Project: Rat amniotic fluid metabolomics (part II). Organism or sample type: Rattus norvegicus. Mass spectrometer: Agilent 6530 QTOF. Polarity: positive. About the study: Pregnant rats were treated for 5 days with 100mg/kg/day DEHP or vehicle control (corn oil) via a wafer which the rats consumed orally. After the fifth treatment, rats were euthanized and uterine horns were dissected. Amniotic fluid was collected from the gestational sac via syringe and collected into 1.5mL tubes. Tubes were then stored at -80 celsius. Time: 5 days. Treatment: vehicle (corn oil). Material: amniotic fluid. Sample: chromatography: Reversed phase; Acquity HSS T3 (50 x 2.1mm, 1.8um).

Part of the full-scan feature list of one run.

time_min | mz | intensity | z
24.86 | 936.499 | 2.5e3 | -
24.86 | 214.985 | 2.4e3 | -
24.87 | 733.621 | 9.5e3 | -
24.87 | 386.288 | 8.3e3 | -
24.87 | 411.292 | 2.6e3 | -
24.87 | 800.072 | 2.4e3 | -
24.87 | 144.976 | 3.9e3 | -
24.88 | 833.607 | 5.9e3 | -
24.88 | 805.611 | 4.2e3 | -
24.88 | 100.961 | 2.5e3 | -
24.88 | 817.066 | 2.4e3 | -
24.89 | 416.779 | 1.0e4 | 2
24.89 | 855.636 | 5.3e3 | -
24.89 | 819.581 | 4.2e3 | -
24.89 | 415.762 | 2.8e3 | -
24.89 | 395.246 | 2.2e3 | -
24.89 | 884.575 | 2.0e3 | -
24.90 | 835.598 | 1.1e4 | 1
24.90 | 924.570 | 3.7e3 | 1
24.90 | 425.768 | 3.2e3 | 2
24.90 | 820.072 | 2.9e3 | -
24.90 | 436.305 | 2.8e3 | -
24.90 | 936.517 | 2.5e3 | -
24.90 | 915.540 | 2.3e3 | -
24.90 | 161.971 | 1.9e3 | -
24.91 | 587.463 | 2.5e3 | 1
24.91 | 394.751 | 2.2e3 | -
24.91 | 918.550 | 2.1e3 | -
24.92 | 637.477 | 3.7e3 | 1
24.92 | 927.736 | 2.8e3 | 1
24.92 | 925.718 | 2.1e3 | -
24.92 | 309.206 | 2.0e3 | -
24.92 | 827.709 | 9.7e3 | 1
24.92 | 851.709 | 6.0e3 | 1
24.92 | 127.980 | 5.5e3 | -
24.92 | 905.754 | 3.3e3 | 1
24.92 | 637.484 | 3.2e3 | 1
24.92 | 903.740 | 3.2e3 | 1
24.92 | 146.959 | 3.1e3 | -
24.92 | 669.558 | 3.0e3 | 1
24.92 | 879.737 | 2.5e3 | 1
24.92 | 867.736 | 2.0e3 | -
24.93 | 144.979 | 4.6e3 | -
24.93 | 605.419 | 3.8e3 | -
24.93 | 875.708 | 3.6e3 | 1
24.93 | 877.723 | 3.5e3 | 1
24.93 | 865.724 | 2.7e3 | 1
24.93 | 272.947 | 2.2e3 | -
24.93 | 391.761 | 2.0e3 | -
24.94 | 744.560 | 2.4e3 | -
24.94 | 844.556 | 2.3e3 | 1
24.95 | 504.346 | 2.9e3 | -
24.95 | 158.996 | 2.4e3 | -
24.96 | 792.576 | 3.7e3 | -
24.96 | 770.585 | 3.0e3 | 1
24.96 | 808.071 | 2.9e3 | -
24.96 | 383.368 | 2.8e3 | 1
24.96 | 877.567 | 2.0e3 | -
24.96 | 229.944 | 1.9e3 | -
24.97 | 403.755 | 9.8e3 | 2
24.97 | 790.540 | 8.4e3 | 1
24.97 | 903.530 | 2.2e3 | -
24.97 | 826.554 | 2.1e3 | -
24.98 | 809.052 | 4.9e3 | 1
24.98 | 435.266 | 2.0e3 | 2
24.99 | 361.168 | 7.5e3 | 1
24.99 | 489.757 | 5.5e3 | 2
24.99 | 902.539 | 3.8e3 | -
24.99 | 851.563 | 3.5e3 | -
24.99 | 895.048 | 2.5e3 | 1
24.99 | 819.552 | 2.1e3 | 2
25.00 | 890.540 | 1.1e4 | 1
25.00 | 838.558 | 8.3e3 | 2
25.00 | 912.526 | 6.8e3 | 1
25.00 | 863.565 | 5.4e3 | 2
25.00 | 619.293 | 5.2e3 | 1
25.00 | 884.533 | 4.4e3 | 1
25.00 | 476.756 | 4.0e3 | 2
25.00 | 426.777 | 3.0e3 | 2
25.00 | 484.745 | 2.2e3 | -
25.00 | 906.517 | 2.2e3 | 1
25.00 | 830.903 | 2.0e3 | 3
25.00 | 343.196 | 2.0e3 | -
25.00 | 822.570 | 1.9e3 | -
25.01 | 900.570 | 1.2e4 | 1
25.01 | 433.765 | 8.3e3 | 2
25.01 | 434.764 | 4.1e3 | 2
25.01 | 848.558 | 2.8e3 | 1
25.01 | 718.574 | 2.7e3 | 1
25.01 | 859.052 | 2.2e3 | 2
25.01 | 962.534 | 2.2e3 | -
25.02 | 740.559 | 3.5e3 | 1
25.02 | 893.541 | 3.0e3 | -
25.02 | 605.315 | 3.0e3 | -
25.02 | 858.579 | 2.9e3 | -
25.02 | 852.065 | 2.3e3 | 2
25.03 | 748.582 | 1.9e3 | 1
25.04 | 820.581 | 1.1e4 | 2
25.04 | 778.617 | 7.1e3 | 1
25.04 | 923.015 | 1.9e3 | 1
25.05 | 817.575 | 8.0e3 | 2
25.05 | 826.561 | 4.0e3 | 2
25.06 | 815.555 | 2.5e3 | -
25.07 | 805.572 | 5.4e3 | 2
25.07 | 888.528 | 4.2e3 | 1
25.07 | 962.520 | 2.7e3 | 1
25.07 | 876.569 | 1.1e4 | 1
25.07 | 866.542 | 9.7e3 | 1
25.07 | 870.554 | 5.9e3 | 1
25.07 | 588.532 | 5.4e3 | 1
25.07 | 421.763 | 4.5e3 | 2
25.07 | 337.167 | 4.4e3 | -
25.07 | 878.544 | 3.7e3 | -
25.07 | 814.563 | 2.9e3 | 2
25.07 | 880.506 | 2.4e3 | 1
25.07 | 339.170 | 2.1e3 | -
25.08 | 424.303 | 4.3e3 | -
25.08 | 477.757 | 3.7e3 | 2
25.08 | 464.757 | 3.1e3 | -
25.08 | 861.544 | 2.1e3 | -
25.08 | 414.775 | 2.0e3 | -
25.09 | 831.633 | 5.9e3 | -
25.11 | 305.018 | 2.3e3 | -
25.11 | 103.962 | 2.1e3 | -
25.11 | 834.081 | 2.0e3 | -
25.12 | 858.597 | 9.2e3 | 1
25.12 | 836.615 | 5.1e3 | 1
25.12 | 144.978 | 4.3e3 | -
25.12 | 437.785 | 3.9e3 | 1
25.12 | 127.956 | 8.4e3 | -
25.12 | 139.986 | 4.0e3 | -
25.13 | 117.956 | 2.2e3 | -
25.15 | 395.758 | 7.0e3 | 2
25.15 | 702.545 | 5.9e3 | 1
25.15 | 637.481 | 4.4e3 | 1
25.15 | 724.528 | 3.0e3 | -
25.15 | 100.962 | 2.2e3 | -
25.16 | 752.560 | 5.9e3 | 1
25.16 | 370.750 | 5.4e3 | 2
25.16 | 753.562 | 3.1e3 | 1
25.16 | 371.248 | 2.9e3 | 2
25.16 | 775.569 | 2.0e3 | 2
25.16 | 842.601 | 1.9e3 | 1
25.17 | 379.773 | 8.5e3 | 2
25.17 | 429.373 | 4.6e3 | -
25.17 | 804.625 | 4.4e3 | -
25.17 | 766.572 | 2.7e3 | 1
25.17 | 211.935 | 2.2e3 | -
25.17 | 295.194 | 2.2e3 | -
25.17 | 854.721 | 1.9e3 | -
25.17 | 147.954 | 4.6e3 | -
25.17 | 539.408 | 3.6e3 | 1
25.17 | 517.371 | 3.1e3 | -
25.17 | 178.950 | 2.2e3 | -
25.17 | 473.343 | 2.0e3 | -
25.18 | 927.745 | 3.3e3 | 1
25.19 | 127.964 | 9.5e3 | -
25.19 | 796.583 | 3.2e3 | 1
25.20 | 827.709 | 9.2e3 | 1
25.20 | 925.725 | 3.1e3 | 1
25.20 | 304.946 | 2.1e3 | -
25.21 | 876.714 | 6.6e3 | 1
25.21 | 852.713 | 3.5e3 | -
25.21 | 867.736 | 2.7e3 | -
25.21 | 158.996 | 2.4e3 | -
25.21 | 191.022 | 2.0e3 | -
25.22 | 853.722 | 3.3e3 | -
25.22 | 290.932 | 2.2e3 | -
25.22 | 798.544 | 6.0e3 | 1
25.22 | 169.077 | 2.3e3 | -
25.22 | 799.666 | 2.3e3 | 1
25.23 | 187.984 | 3.7e3 | -
25.23 | 229.941 | 2.4e3 | -
25.23 | 814.516 | 2.2e3 | 1
25.23 | 318.946 | 2.2e3 | -
25.24 | 851.709 | 5.2e3 | -
25.24 | 697.580 | 4.2e3 | -
25.25 | 865.725 | 4.6e3 | 1
25.25 | 309.209 | 2.4e3 | -
25.25 | 829.716 | 2.0e3 | -
25.25 | 928.749 | 2.0e3 | -
25.27 | 669.558 | 4.9e3 | 1
25.27 | 272.947 | 3.4e3 | -
25.27 | 517.376 | 3.2e3 | -
25.27 | 473.347 | 2.5e3 | -
25.27 | 714.588 | 2.3e3 | -
25.27 | 907.770 | 2.2e3 | -
25.27 | 563.466 | 9.6e3 | 1
25.28 | 875.710 | 9.9e3 | -
25.29 | 146.958 | 2.7e3 | -
25.29 | 318.944 | 2.0e3 | -
25.30 | 713.582 | 4.3e3 | -
25.31 | 397.384 | 5.8e3 | 1
25.31 | 402.766 | 2.4e3 | -
25.32 | 401.767 | 4.0e3 | 2
25.32 | 835.612 | 9.3e3 | 1
25.32 | 826.544 | 2.6e3 | -
25.33 | 399.296 | 9.2e3 | 2
25.33 | 778.573 | 3.2e3 | 1
25.33 | 796.609 | 2.6e3 | 1
